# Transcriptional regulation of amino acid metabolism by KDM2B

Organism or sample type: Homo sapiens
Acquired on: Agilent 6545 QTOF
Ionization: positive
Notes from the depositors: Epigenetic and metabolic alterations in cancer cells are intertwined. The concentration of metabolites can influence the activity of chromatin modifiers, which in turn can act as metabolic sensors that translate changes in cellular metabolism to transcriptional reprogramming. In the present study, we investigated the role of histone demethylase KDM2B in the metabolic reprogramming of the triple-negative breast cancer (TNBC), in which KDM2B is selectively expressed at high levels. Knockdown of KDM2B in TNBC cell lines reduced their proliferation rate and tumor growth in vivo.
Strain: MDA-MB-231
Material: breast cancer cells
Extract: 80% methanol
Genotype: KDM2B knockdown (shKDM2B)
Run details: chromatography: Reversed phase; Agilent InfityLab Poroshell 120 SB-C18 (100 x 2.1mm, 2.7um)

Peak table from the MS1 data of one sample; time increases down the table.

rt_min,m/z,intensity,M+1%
17.20,89.0793,4.1e5,-
17.20,681.4814,3.1e5,-
17.20,85.0459,2.5e5,-
17.20,592.5134,2.4e5,-
17.20,282.2614,1.9e5,-
17.20,946.8264,1.7e5,-
17.20,245.1934,1.7e5,-
17.22,600.4126,4.7e5,46
17.22,555.4431,3.5e5,-
17.22,575.5389,2.7e5,-
17.22,290.1590,2.0e5,-
17.22,526.3254,1.7e5,-
17.23,468.3888,8.3e5,-
17.23,400.4045,3.7e5,-
17.23,95.0161,2.3e5,-
17.23,176.1178,2.0e5,-
17.23,113.0597,1.8e5,-
17.24,659.2700,3.1e5,-
17.24,957.8480,2.1e5,-
17.25,181.0492,7.2e5,-
17.25,191.1537,3.6e5,-
17.25,333.3334,2.1e5,-
17.26,367.1319,5.5e5,-
17.26,360.3615,3.1e5,-
17.26,166.0971,2.9e5,-
17.26,146.9736,2.5e5,-
17.26,183.1010,2.3e5,-
17.26,220.1773,2.2e5,-
17.27,95.0857,3.1e5,-
17.27,85.1007,2.0e5,-
17.28,424.3632,9.6e5,-
17.28,708.5102,3.8e5,-
17.28,404.3624,3.3e5,-
17.28,998.8030,3.3e5,-
17.28,265.1274,2.0e5,-
17.28,265.2520,1.9e5,-
17.28,108.0519,1.7e5,-
17.30,514.4484,1.2e6,-
17.30,467.4636,6.8e5,-
17.30,601.4704,4.7e5,-
17.30,503.1479,4.6e5,-
17.30,194.1171,3.3e5,-
17.30,214.1796,2.9e5,-
17.30,185.1643,2.7e5,-
17.30,609.3649,2.6e5,-
17.30,364.2761,2.6e5,-
17.30,469.3904,2.6e5,-
17.30,482.3669,2.4e5,-
17.31,644.4911,9.2e5,51
17.31,688.5190,6.8e5,-
17.31,732.5459,4.7e5,59
17.31,208.0108,3.2e5,-
17.31,138.0620,2.2e5,-
17.31,501.4512,1.8e5,-
17.32,130.1588,9.1e5,-
17.32,395.4050,8.6e5,-
17.32,354.3164,5.0e5,-
17.32,389.3610,4.7e5,-
17.32,154.0570,4.5e5,-
17.32,97.7310,4.3e5,-
17.32,121.9871,3.3e5,-
17.32,981.7965,3.0e5,-
17.32,169.0855,3.0e5,-
17.32,633.3868,2.5e5,-
17.32,503.4295,2.5e5,-
17.32,334.1846,2.1e5,-
17.33,556.4403,1.1e6,-
17.33,512.4146,7.5e5,-
17.33,272.2574,4.5e5,-
17.33,389.3705,3.8e5,-
17.33,681.4814,3.0e5,-
17.33,126.0258,2.8e5,-
17.33,85.0460,1.9e5,-
17.33,323.2057,1.9e5,-
17.34,600.4665,9.6e5,-
17.34,574.5369,4.4e5,-
17.34,533.4593,4.3e5,-
17.34,870.8101,3.4e5,-
17.34,232.1902,2.3e5,-
17.34,728.4606,2.2e5,-
17.34,186.9807,2.0e5,-
17.35,127.0724,4.1e5,-
17.35,687.5582,2.6e5,-
17.35,253.1795,2.0e5,-
17.36,227.2112,2.4e5,-
17.37,906.5697,3.2e5,-
17.37,592.4361,2.8e5,-
17.37,632.4992,2.6e5,-
17.37,200.1640,2.6e5,-
17.39,255.2314,5.8e5,-
17.39,135.0802,3.2e5,-
17.40,205.1614,4.1e5,-
17.41,269.2468,5.1e5,-
17.41,313.2915,3.9e5,-
17.41,176.1428,2.2e5,-
17.42,1018.7106,2.5e5,-
17.42,560.3498,2.2e5,-
17.43,567.4446,1.1e6,-
17.43,283.2620,9.0e5,-
17.43,343.3018,8.4e5,-
17.43,281.2465,3.6e5,-
17.43,440.4276,3.1e5,-
17.43,561.3466,3.0e5,-
17.43,709.5974,2.8e5,-
17.43,687.4327,2.8e5,-
17.43,864.7526,2.6e5,-
17.43,94.0364,2.6e5,-
17.43,169.0855,2.1e5,-
17.44,138.0659,2.4e5,-
17.45,421.3216,1.0e6,-
17.45,344.2251,5.4e5,-
17.45,373.3754,5.0e5,-
17.45,424.3630,3.4e5,-
17.45,194.1170,3.2e5,-
17.46,809.8183,7.7e5,-
17.46,828.8302,5.9e5,-
17.46,707.6029,4.6e5,-
17.46,174.9877,4.0e5,-
17.46,614.4288,3.2e5,-
17.46,953.7073,3.1e5,-
17.46,275.1634,2.8e5,-
17.46,596.4340,2.8e5,-
17.46,214.1796,2.8e5,-
17.46,215.0395,2.5e5,-
17.48,512.4153,4.1e5,-
17.48,587.3994,3.7e5,-
17.48,191.1267,3.3e5,-
17.48,1017.7062,3.0e5,-
17.48,144.1379,2.2e5,-
17.49,396.4005,5.8e5,-
17.49,111.0108,5.0e5,-
17.49,625.3459,3.0e5,-
17.49,184.9851,2.7e5,-
17.49,611.4174,2.4e5,-
17.49,108.0519,2.2e5,-
17.49,198.1848,1.8e5,-
17.50,580.4578,6.2e5,-
17.50,526.4886,5.8e5,-
17.50,381.3829,5.1e5,-
17.50,317.3036,4.2e5,-
17.50,628.4656,4.0e5,-
17.50,309.2891,2.6e5,-
17.50,135.0801,2.3e5,-
17.50,196.0022,2.1e5,-
17.51,101.0409,9.0e5,-
17.51,370.3202,6.3e5,-
17.51,592.4323,3.4e5,-
17.51,870.8097,3.1e5,-
17.51,323.2055,3.0e5,-
17.51,253.2880,2.6e5,-
17.51,579.4997,2.6e5,-
17.51,265.1276,2.3e5,-
17.51,128.1068,1.9e5,-
17.52,496.3387,5.6e5,-
17.52,242.2108,5.3e5,-
17.52,205.1250,4.2e5,-
17.52,194.1534,2.9e5,-
17.52,146.9735,2.4e5,-
17.52,243.1948,2.0e5,-
17.53,354.3166,7.0e5,-
17.53,280.2631,3.7e5,-
17.53,119.0854,2.7e5,-
17.53,538.4538,2.6e5,-
17.53,290.1587,2.5e5,-
17.53,507.3879,1.9e5,-
17.54,515.4675,6.9e5,-
17.54,607.4045,5.1e5,-
17.54,658.5235,4.9e5,-
17.54,373.3762,4.9e5,-
17.54,568.5000,4.8e5,-
17.54,669.5327,3.2e5,-
17.54,955.7110,3.2e5,-
17.55,425.3798,8.5e5,-
17.55,485.4552,4.0e5,-
17.55,169.1330,2.8e5,-
17.55,232.1900,2.8e5,-
17.55,115.0753,2.2e5,-
17.57,180.1126,5.4e5,-
17.57,191.1536,4.0e5,-
17.57,160.9528,3.2e5,-
17.57,468.3520,2.7e5,-
17.57,360.3616,2.5e5,-
17.58,842.8101,3.1e5,-
17.58,469.4613,3.0e5,-
17.58,333.3335,1.8e5,-
17.59,842.8516,4.9e5,-
17.59,314.2679,3.8e5,-
17.59,1012.8206,3.5e5,-
17.60,205.9872,1.0e6,-
17.60,437.2237,3.8e5,-
17.60,853.8209,3.3e5,-
17.60,497.4727,3.1e5,-
17.61,451.3939,5.2e5,-
17.61,377.3242,3.7e5,-
17.61,396.3639,3.6e5,-
17.61,744.7059,3.4e5,-
17.61,325.3103,3.1e5,-
17.61,687.5572,2.9e5,-
17.61,454.2506,2.3e5,-
17.62,118.1226,6.4e5,-
17.62,734.7521,6.3e5,50
17.62,520.4566,4.6e5,-
17.62,503.4291,2.9e5,-
17.62,1018.7076,2.8e5,-
17.63,439.4320,6.6e5,-
17.63,255.2311,3.0e5,-
17.63,327.2988,2.9e5,-
17.63,475.4140,2.3e5,-
17.63,971.6976,2.2e5,-
17.65,394.3511,1.2e6,-
17.65,403.3603,1.1e6,34
17.65,418.3783,5.8e5,-
17.65,837.7802,4.1e5,-
17.65,642.4812,3.5e5,-
17.65,97.0448,2.9e5,-
17.66,258.2783,4.4e5,-
17.66,219.0467,4.3e5,-
17.66,774.2518,2.8e5,-
17.67,708.5955,6.1e5,-
17.67,97.0650,2.8e5,-
17.67,166.0972,2.5e5,-
17.67,181.0379,2.5e5,-
17.68,359.2965,6.0e5,-
17.68,265.1278,2.6e5,-
17.69,658.5071,1.3e6,-
17.69,121.0678,1.1e6,-
17.69,730.7251,7.3e5,-
17.69,215.0392,4.3e5,-
17.69,337.2217,3.7e5,-
17.69,130.0497,2.7e5,-
17.69,85.0460,2.6e5,-
17.70,702.5336,7.2e5,-
17.70,173.0990,6.8e5,-
17.70,396.4056,6.1e5,-
17.70,300.2890,4.1e5,-
17.70,160.9528,2.9e5,-
17.70,946.8276,2.2e5,-
17.71,136.1117,9.2e5,-
17.71,350.3263,4.5e5,-
17.71,864.7518,2.9e5,-
17.72,348.2999,4.8e5,-
17.72,731.7276,4.4e5,-
17.72,132.1017,4.1e5,-
17.72,498.4697,3.8e5,-
17.72,881.7593,3.5e5,-
17.72,593.3889,3.3e5,-
17.72,530.3223,3.3e5,-
17.72,501.4512,2.9e5,-
17.72,397.3846,2.8e5,-
17.74,668.5332,8.2e5,43
17.74,615.4848,7.8e5,-
17.74,875.7640,6.6e5,-
17.74,599.5234,6.2e5,-
17.74,607.4775,5.0e5,-
17.74,596.4349,3.3e5,-
17.74,211.1798,2.8e5,-
17.74,126.0259,2.1e5,-
17.75,706.6003,8.3e5,-
17.75,373.3662,5.7e5,-
17.75,592.4297,5.2e5,-
17.75,389.3705,5.1e5,-
17.76,324.3073,9.6e5,-
17.76,425.4180,9.6e5,-
17.76,200.1638,8.9e5,-
17.76,953.7075,5.3e5,-
17.76,309.2890,5.0e5,-
17.76,842.8065,4.8e5,-
17.76,611.4168,3.2e5,-
17.76,728.4609,3.0e5,-
17.77,511.4192,1.0e6,-
17.77,389.3608,5.9e5,-
17.77,568.3470,4.9e5,-
17.77,451.3748,4.8e5,-
17.77,177.1381,3.9e5,-
17.77,560.3489,3.5e5,-
17.77,281.2467,3.0e5,-
17.77,323.2061,3.0e5,-
17.77,1018.7045,2.9e5,-
17.77,265.1276,2.7e5,-
17.78,824.8105,4.0e5,-
17.78,746.5606,3.2e5,-
17.79,131.0520,8.6e5,-
17.79,214.0890,3.4e5,-
17.81,512.4728,5.0e5,-
17.83,147.0831,6.3e5,-
17.83,608.4537,5.0e5,-
17.83,167.1539,4.8e5,-
17.83,555.4422,4.4e5,-
17.83,115.0752,2.6e5,-
17.84,451.3944,7.3e5,-
17.84,998.8054,7.1e5,62
17.84,569.4385,6.5e5,-
17.84,368.4247,6.2e5,-
17.84,346.3202,5.1e5,-
17.84,132.1015,4.3e5,-
17.84,181.0489,3.4e5,-
17.84,133.9596,1.7e5,-
17.85,530.4483,1.0e6,-
17.85,343.3018,8.8e5,-
17.85,650.6614,6.3e5,-
17.85,313.2731,4.3e5,-
17.85,397.3848,3.1e5,-
17.85,119.9802,1.8e5,-
17.86,596.4342,3.4e5,-
17.86,485.4556,3.3e5,-
17.86,201.0058,3.0e5,-
17.86,269.2579,2.8e5,-
17.86,604.5496,2.7e5,-
17.87,641.4828,8.6e5,-
17.87,373.3762,6.2e5,-
17.87,534.4712,4.7e5,-
17.87,557.4767,3.9e5,-
17.87,176.1178,2.6e5,-
17.87,126.0257,2.5e5,-
17.87,350.3257,2.3e5,-
17.88,439.4320,6.7e5,-
17.88,340.3367,4.8e5,-
17.88,477.4149,4.2e5,-
17.88,560.3493,4.1e5,-
17.88,687.4327,3.9e5,-
17.88,299.2573,3.4e5,-
17.88,394.3508,3.2e5,-
17.88,735.6587,3.1e5,-
17.88,645.5115,3.1e5,-
17.88,503.4288,3.1e5,-
17.88,85.1003,2.7e5,-
17.88,115.0556,2.3e5,-
17.89,529.3203,6.9e5,-
17.89,520.4566,5.0e5,-
17.89,169.1331,2.7e5,-
17.90,484.4605,7.5e5,-
17.90,466.4428,6.2e5,-
17.90,614.4280,3.0e5,-
17.90,185.1644,2.9e5,-
17.92,329.3224,1.0e6,-
17.92,586.3983,7.8e5,-
17.92,216.1588,7.0e5,-
17.92,474.4501,5.6e5,-
17.92,619.4584,5.3e5,-
17.92,235.1686,4.1e5,-
17.92,172.1519,3.9e5,-
17.92,469.4604,3.6e5,-
17.92,208.0108,3.4e5,-
17.92,955.7093,3.4e5,-
17.92,724.6044,2.9e5,-
17.92,85.0460,2.8e5,-
17.92,506.4185,2.5e5,-
17.92,232.1901,2.4e5,-
17.92,1024.7998,2.1e5,-
17.93,476.4124,1.1e6,-
17.93,821.7950,9.7e5,-
17.93,471.4779,8.7e5,-
17.93,686.4311,7.6e5,-
17.93,981.7968,6.6e5,57
17.93,708.5105,6.3e5,-
17.93,578.4971,5.6e5,-
17.93,673.5640,5.1e5,-
17.93,605.3337,5.0e5,-
17.93,730.4508,4.8e5,-
17.93,1018.7079,4.4e5,-
17.93,219.0468,3.7e5,-
17.93,642.4804,3.2e5,-
17.93,882.7624,2.9e5,-
17.93,632.4983,2.9e5,-
17.94,526.4887,8.4e5,-
17.94,354.3251,7.2e5,-
17.94,154.0569,6.8e5,-
17.94,311.1697,5.7e5,-
17.94,881.7593,3.3e5,-
17.94,214.1796,3.0e5,-
17.94,752.6919,2.8e5,-
17.95,585.5080,1.4e6,-
17.95,478.3888,7.6e5,-
17.95,215.1821,7.0e5,-
17.95,607.4045,6.7e5,-
17.95,396.4063,6.2e5,-
17.95,823.8065,5.8e5,-
17.95,267.2674,5.4e5,-
17.95,191.1537,4.4e5,-
17.95,810.7869,4.0e5,-
17.95,393.3390,3.7e5,-
17.96,606.4750,1.1e6,-
17.96,331.3017,1.1e6,-
17.96,628.4655,5.6e5,-
17.96,876.7664,4.8e5,-
17.96,575.5383,4.2e5,-
17.96,611.4168,3.3e5,-
17.97,533.4626,8.8e5,-
17.97,317.3035,5.7e5,-
17.98,587.3993,3.6e5,-
17.98,1000.8076,3.5e5,-
17.98,344.3050,2.1e5,-
18.00,543.4616,1.2e6,-
18.00,395.4038,1.2e6,-
18.00,664.4548,1.0e6,-
18.00,185.0835,4.4e5,-
18.00,774.2504,3.1e5,-
18.00,94.0364,3.1e5,-
18.00,397.3849,3.0e5,-
18.00,325.3101,2.8e5,-
